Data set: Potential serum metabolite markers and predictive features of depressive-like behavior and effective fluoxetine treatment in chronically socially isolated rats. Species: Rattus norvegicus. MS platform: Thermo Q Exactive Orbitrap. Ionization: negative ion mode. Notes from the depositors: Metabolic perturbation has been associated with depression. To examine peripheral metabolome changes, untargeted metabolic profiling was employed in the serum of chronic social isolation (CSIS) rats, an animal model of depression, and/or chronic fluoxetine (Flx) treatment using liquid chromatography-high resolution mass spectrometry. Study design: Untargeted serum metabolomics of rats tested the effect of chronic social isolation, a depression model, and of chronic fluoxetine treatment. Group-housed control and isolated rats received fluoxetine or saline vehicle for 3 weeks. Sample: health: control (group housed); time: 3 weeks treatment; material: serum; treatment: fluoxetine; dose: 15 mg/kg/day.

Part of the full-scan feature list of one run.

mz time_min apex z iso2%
296.6865 7.74 5.5e6 1 35
294.6885 7.74 5.5e6 - -
375.6048 7.74 3.5e6 - -
177.8704 7.74 3.3e6 - -
160.8440 7.74 2.9e6 - -
377.6027 7.74 2.2e6 1 23
292.6906 7.74 1.9e6 1 -
179.8684 7.74 1.6e6 - -
175.8724 7.74 1.6e6 - -
158.8460 7.74 1.5e6 - -
162.8420 7.74 1.4e6 - -
222.7653 7.74 6.6e5 - -
371.6091 7.74 6.3e5 - -
389.6686 7.74 5.3e5 - -
182.8256 7.74 5.2e5 - -
391.6665 7.74 5.2e5 - -
300.0088 7.74 4.9e5 1 88
89.0250 7.79 4.5e7 1 -
462.2992 7.85 2.7e6 1 -
151.0622 7.85 6.0e5 - -
152.0033 7.91 6.0e5 - -
197.0673 7.91 5.9e5 - -
89.0251 7.96 4.4e7 1 -
124.9927 7.96 1.1e7 1 1
500.2781 7.96 3.6e6 1 -
619.2891 7.96 2.6e6 1 8
336.0724 7.96 9.8e5 1 -
524.2779 7.96 6.9e5 - -
480.3098 8.02 1.3e7 1 4
599.3203 8.02 6.1e6 1 6
478.2941 8.02 3.8e6 1 -
87.0094 8.02 1.4e6 - -
597.3048 8.02 4.8e5 1 -
452.2785 8.07 1.1e7 1 3
476.2783 8.07 5.2e6 1 -
243.0623 8.07 4.1e6 - -
571.2888 8.07 2.3e6 1 6
283.0782 8.07 8.2e5 - -
61.9882 8.07 8.0e5 - -
256.0594 8.07 7.2e5 - -
595.2889 8.07 6.2e5 1 -
466.2937 8.07 5.6e5 1 -
171.1148 8.13 7.6e5 - -
103.0411 8.13 6.0e5 - -
854.5919 8.24 1.4e6 1 14
89.0250 8.30 4.7e7 - -
826.5608 8.30 2.6e6 1 -
240.0992 8.30 5.5e5 - -
830.5920 8.36 2.1e6 1 15
544.2677 8.36 9.4e5 1 5
164.0728 8.41 1.2e7 1 -
802.5618 8.41 7.4e6 1 25
194.1040 8.47 6.5e6 1 -
179.0570 8.47 2.5e6 - -
778.5609 8.47 1.2e6 1 12
344.1349 8.47 5.7e5 - -
269.0877 8.52 1.3e6 1 -
818.5558 8.52 1.1e6 1 17
87.0094 8.58 1.6e6 - -
105.0205 8.58 1.6e6 1 -
315.0932 8.58 6.2e5 - -
135.0312 8.63 1.2e7 1 1
215.0334 8.63 2.4e6 1 33
149.0465 8.63 1.6e6 1 1
119.0362 8.63 1.1e6 1 -
242.0520 8.63 7.4e5 - -
145.0153 8.63 7.0e5 1 -
101.0254 8.63 5.8e5 1 -
71.0139 8.63 5.3e5 1 -
75.0090 8.63 5.0e5 1 -
329.0924 8.63 5.0e5 - -
157.0377 8.68 6.7e7 1 -
114.0322 8.68 6.1e6 - -
97.0053 8.68 1.9e6 - -
91.0043 8.68 1.3e6 1 4
112.0530 8.68 1.3e6 - -
158.0347 8.68 9.6e5 - -
112.9870 8.68 6.1e5 1 -
272.0889 8.74 2.5e7 1 -
226.0839 8.74 1.1e7 - -
262.0599 8.74 1.0e6 1 -
316.1149 8.74 7.3e5 - -
119.0362 8.79 7.3e5 1 -
103.0411 8.79 6.1e5 - -
130.0885 8.85 1.5e6 - -
857.6758 8.85 7.0e5 1 22
276.0175 8.85 5.9e5 - -
855.6604 8.85 4.9e5 - -
167.0219 8.96 6.0e7 1 -
203.0833 8.96 2.9e7 1 -
747.5660 8.96 6.3e6 1 10
256.0939 8.96 4.0e6 - -
116.0518 8.96 2.1e6 - -
201.1251 8.96 1.6e6 1 -
302.0991 8.96 1.5e6 - -
745.5505 8.96 8.0e5 1 -
224.0238 9.01 9.2e6 - -
124.0085 9.01 2.1e6 - -
170.9978 9.01 1.9e6 - -
253.1194 9.01 8.1e5 - -
383.1459 9.01 7.9e5 - -
61.9883 9.01 7.9e5 - -
614.3469 9.07 8.5e5 - -
568.3628 9.12 3.0e7 1 6
588.3314 9.12 2.8e7 1 6
181.0726 9.12 3.5e6 - -
612.3311 9.12 2.0e6 1 -
508.3404 9.12 1.4e6 1 -
594.3775 9.12 9.1e5 - -
227.0776 9.12 6.4e5 - -
592.3623 9.12 6.2e5 1 -
582.3779 9.12 6.0e5 1 -
564.3312 9.18 2.5e7 1 -
566.3469 9.18 1.1e7 1 -
554.3463 9.18 2.7e6 1 5
506.3251 9.18 4.8e5 1 -
540.3312 9.23 5.6e7 1 5
60.0387 9.23 2.9e6 - -
538.3147 9.23 1.3e6 1 -
504.3092 9.23 1.2e6 1 -
584.3570 9.23 5.8e5 1 -
530.3020 9.29 2.1e7 1 28
480.3095 9.29 3.9e6 1 5
554.3018 9.29 3.8e6 1 30
526.3148 9.29 1.3e6 1 -
556.3178 9.29 5.2e5 1 31
502.2704 9.34 1.8e6 - -
558.3332 9.34 1.6e6 1 31
516.2860 9.34 1.6e6 - -
528.2859 9.34 8.4e5 - -
512.2989 9.34 7.2e5 1 -
710.3661 9.34 6.0e5 1 39
578.3015 9.34 4.9e5 1 26
160.8431 9.40 1.3e7 - -
257.8194 9.40 1.6e6 - -
255.8222 9.40 1.4e6 - -
217.0482 9.40 1.4e6 - -
278.0547 9.45 4.7e6 - -
269.1255 9.45 1.2e6 - -
113.0257 9.45 9.4e5 - -
225.0619 9.51 3.6e7 1 1
179.0570 9.51 3.0e7 1 1
395.0960 9.51 3.8e6 1 33
119.0362 9.51 3.4e6 - -
215.0251 9.51 2.2e6 - -
90.0284 9.51 1.8e6 - -
215.0196 9.51 1.3e6 - -
217.0193 9.51 1.2e6 - -
217.0215 9.51 1.1e6 - -
269.0877 9.51 9.1e5 - -
215.0170 9.51 6.4e5 - -
215.0335 9.56 4.3e8 1 33
197.8087 9.56 2.4e7 1 47
195.8116 9.56 1.8e7 1 -
161.0465 9.56 3.4e6 1 -
71.0139 9.56 3.1e6 - -
87.0093 9.56 2.0e6 - -
101.0254 9.56 1.9e6 1 -
143.0360 9.56 1.7e6 - -
131.0361 9.56 6.6e5 - -
339.8977 9.56 5.1e5 - -
89.0250 9.61 5.2e7 1 -
201.8028 9.61 2.1e6 - -
165.0347 9.61 1.8e6 - -
193.8162 9.61 9.3e5 - -
289.0692 9.61 6.4e5 - -
245.0433 9.67 7.5e6 1 32
259.1296 9.67 1.9e6 1 -
152.0495 9.67 1.6e6 - -
92.9288 9.67 1.0e6 - -
116.0730 9.67 7.8e5 - -
80.9752 9.67 7.1e5 - -
94.9259 9.67 6.7e5 - -
525.0342 9.67 6.5e5 - -
75.0089 9.67 4.8e5 - -
160.8431 9.72 2.9e7 1 97
164.8370 9.72 8.5e6 1 11
158.8477 9.72 1.8e6 - -
72.9433 9.72 1.4e6 - -
134.8959 9.72 6.6e5 - -
262.0133 9.72 5.9e5 - -
154.0465 9.72 4.9e5 - -
140.9771 9.77 2.9e6 - -
142.9740 9.77 2.8e6 - -
195.9768 9.77 2.8e6 - -
70.9461 9.77 2.6e6 - -
192.0806 9.77 2.3e6 - -
193.9797 9.77 2.2e6 - -
87.9732 9.77 1.6e6 - -
197.9738 9.77 1.4e6 - -
89.9703 9.77 1.1e6 - -
194.0773 9.77 7.3e5 - -
301.9824 9.77 6.3e5 - -
123.9505 9.77 6.0e5 - -
125.9476 9.77 5.6e5 - -
125.8744 9.88 7.0e5 - -
92.0351 9.88 4.9e5 - -
255.8222 9.94 1.7e6 - -
132.8691 9.94 6.7e5 - -
188.0936 9.99 2.0e6 - -
61.9882 9.99 9.9e5 - -
133.0154 9.99 8.8e5 - -
180.0674 10.04 3.3e7 1 1
360.1301 10.04 1.9e7 1 -
162.0782 10.04 9.1e6 1 -
190.0946 10.04 3.9e6 - -
477.2086 10.04 3.1e6 - -
370.1571 10.04 2.4e6 - -
91.0043 10.04 1.8e6 - -
85.0299 10.04 9.1e5 - -
152.0494 10.04 6.3e5 - -
92.0351 10.04 6.1e5 - -
129.0570 10.04 5.3e5 - -
225.0621 10.10 2.4e8 1 2
179.0570 10.10 1.7e8 1 1
89.0250 10.10 8.7e7 1 1
161.0466 10.10 2.0e7 1 4
71.0138 10.10 1.9e7 1 -
113.0258 10.10 1.9e7 1 1
101.0254 10.10 1.3e7 1 1
143.0361 10.10 1.0e7 1 -
269.0877 10.10 6.9e6 1 2
131.0361 10.10 3.9e6 1 -
359.1195 10.10 2.1e6 - -
405.1249 10.10 1.3e6 - -
342.1404 10.10 1.0e6 - -
317.1140 10.10 9.0e5 - -
125.0256 10.10 7.9e5 - -
103.0411 10.10 7.1e5 1 -
119.0362 10.15 1.8e7 1 -
149.0465 10.15 4.3e6 1 2
87.0093 10.15 4.1e6 1 2
182.0467 10.15 2.0e6 - -
165.0413 10.15 8.9e5 1 -
179.0489 10.15 8.8e5 - -
95.0146 10.15 7.8e5 - -
179.0636 10.15 7.1e5 - -
89.0220 10.15 5.8e5 - -
225.0771 10.15 5.2e5 - -
362.1095 10.15 4.8e5 - -
207.0515 10.20 1.4e6 1 -
61.9882 10.20 1.4e6 - -
242.0521 10.20 1.3e6 1 -
212.0241 10.20 9.8e5 - -
294.1193 10.20 7.2e5 - -
135.0312 10.26 1.3e7 1 1
133.0155 10.26 1.2e6 1 -
75.0089 10.26 7.9e5 - -
105.0205 10.26 7.8e5 - -
275.0538 10.26 6.6e5 - -
147.0310 10.26 5.0e5 - -
117.0207 10.26 5.0e5 - -
315.0932 10.26 4.8e5 1 -
231.9319 10.31 1.9e6 - -
103.0411 10.31 6.6e5 - -
160.8430 10.37 1.3e6 - -
162.8401 10.37 1.3e6 - -
89.0250 10.42 5.4e7 - -
132.8691 10.42 4.8e5 - -
92.0351 10.47 5.3e5 - -
87.0093 10.53 1.7e6 - -
100.9346 10.53 1.4e6 - -
134.8959 10.53 1.0e6 - -
116.9299 10.53 1.0e6 - -
115.9220 10.53 9.6e5 - -
144.9246 10.53 9.2e5 - -
99.9267 10.53 6.0e5 - -
289.9735 10.53 5.7e5 - -
243.9681 10.58 2.1e6 - -
91.0043 10.58 1.8e6 1 2
149.9955 10.58 5.6e5 - -
89.0250 10.69 4.5e7 - -
206.1039 10.75 3.0e6 1 -
290.0647 10.75 7.2e5 - -
146.0833 10.75 6.8e5 - -
541.9486 10.75 6.8e5 - -
75.0089 10.75 5.1e5 - -
128.9609 10.80 9.2e7 1 8
296.8823 10.80 1.4e7 1 22
380.8439 10.80 1.3e7 1 27
464.8050 10.80 9.0e6 1 36
548.7662 10.80 7.2e6 1 40
212.9216 10.80 6.7e6 1 15
632.7282 10.80 4.3e6 1 50
716.6897 10.80 2.8e6 1 60
800.6513 10.80 1.7e6 1 76
172.9865 10.80 1.3e6 1 7
457.9875 10.80 8.6e5 - -
552.7626 10.80 5.7e5 - -
636.7246 10.80 5.3e5 - -
468.8007 10.80 5.0e5 - -
89.0250 10.97 4.6e7 - -
187.1095 10.97 5.4e5 - -
101.0254 10.97 5.1e5 - -
269.0876 11.08 4.8e5 - -
124.0086 11.13 7.2e7 1 8
249.0222 11.19 6.6e6 - -
130.0521 11.19 2.9e6 1 -
125.0080 11.19 9.8e5 - -
271.0039 11.19 9.6e5 - -
79.9576 11.19 9.3e5 - -
124.0135 11.19 7.0e5 - -
191.9955 11.19 6.9e5 - -
125.0056 11.19 5.0e5 - -
217.1197 11.24 1.5e6 - -
231.9319 11.24 7.4e5 - -
133.0154 11.24 6.0e5 - -
387.1144 11.24 5.1e5 - -
118.0524 11.30 9.4e7 1 -
135.0311 11.30 1.0e7 1 1
74.0249 11.30 5.8e6 - -
91.0043 11.30 2.2e6 - -
165.0413 11.30 2.1e6 1 -
195.0516 11.30 2.0e6 - -
87.0093 11.30 1.7e6 - -
149.0465 11.30 1.3e6 1 -
88.0408 11.30 8.5e5 - -
75.0089 11.30 6.7e5 1 -
61.9882 11.30 5.4e5 - -
265.0475 11.30 4.9e5 - -
89.0250 11.35 4.9e7 1 -
173.0940 11.35 6.4e6 1 -
298.1143 11.35 4.2e6 - -
186.0391 11.35 2.5e6 - -
92.0351 11.35 5.4e5 - -
130.0634 11.40 1.1e7 - -
241.0810 11.40 1.9e6 - -
254.0260 11.40 5.1e5 - -
112.9871 11.51 2.0e8 1 1
316.9479 11.51 5.2e7 1 2
248.9606 11.51 5.1e7 1 1
180.9739 11.51 3.8e7 1 1
157.0128 11.51 3.2e6 1 -
330.9635 11.51 6.2e5 - -
224.9997 11.51 5.5e5 - -
292.9867 11.51 5.0e5 - -
384.9356 11.57 4.1e7 1 3
452.9231 11.57 3.8e7 1 3
520.9102 11.57 3.1e7 1 3
588.8979 11.57 2.8e7 1 3
656.8856 11.57 2.2e7 1 3
724.8732 11.57 1.8e7 1 4
792.8606 11.57 1.2e7 1 3
690.8795 11.57 6.4e6 1 -
758.8670 11.57 6.0e6 1 -
622.8918 11.57 5.1e6 1 -
860.8480 11.57 3.5e6 1 -
826.8543 11.57 2.6e6 1 -
725.3749 11.57 1.8e6 2 -
691.3811 11.57 1.7e6 2 -
759.3688 11.57 1.6e6 2 -
657.3871 11.57 1.6e6 1 -
112.9912 11.57 1.5e6 - -
65.4352 11.57 1.4e6 - -
793.3626 11.57 1.3e6 2 -
623.3936 11.57 1.2e6 2 -
602.9133 11.57 9.4e5 1 -
466.9382 11.57 8.8e5 1 -
534.9254 11.57 8.6e5 1 -
554.9037 11.57 7.6e5 - -
398.9509 11.57 7.5e5 - -
827.3561 11.57 7.0e5 - -
80.5443 11.57 6.6e5 - -
589.3993 11.57 6.6e5 - -
731.8808 11.57 6.5e5 1 -
697.8871 11.57 6.2e5 - -
112.9814 11.57 6.0e5 - -
670.9013 11.57 5.9e5 1 -
799.8684 11.57 5.6e5 - -
765.8746 11.57 5.4e5 - -
663.8934 11.57 5.4e5 - -
738.8882 11.57 4.8e5 - -
112.9904 11.62 9.1e5 - -
861.3496 11.62 5.3e5 2 -
87.0093 11.68 1.5e6 - -
112.9923 11.68 5.4e5 - -
146.0470 11.73 4.8e6 1 -
236.0155 11.73 3.9e6 - -
304.0026 11.73 2.5e6 - -
371.9901 11.73 2.0e6 - -
168.0287 11.73 1.8e6 - -
214.0339 11.73 1.7e6 - -
439.9774 11.73 1.5e6 - -
507.9647 11.73 1.4e6 - -
575.9525 11.73 1.1e6 - -
643.9402 11.73 1.0e6 - -
711.9271 11.73 8.6e5 - -
779.9151 11.73 8.1e5 - -
718.4007 11.73 7.0e5 - -
684.4065 11.73 6.8e5 - -
89.0250 11.95 4.3e7 1 -
349.0241 11.95 6.3e6 1 -
417.0116 11.95 4.8e6 1 -
484.9988 11.95 3.4e6 - -
225.0621 11.95 2.6e6 1 2
552.9861 11.95 2.4e6 - -
620.9741 11.95 1.6e6 - -
688.9617 11.95 1.1e6 - -
189.0888 11.95 5.5e5 - -
145.0630 12.00 1.5e8 1 1
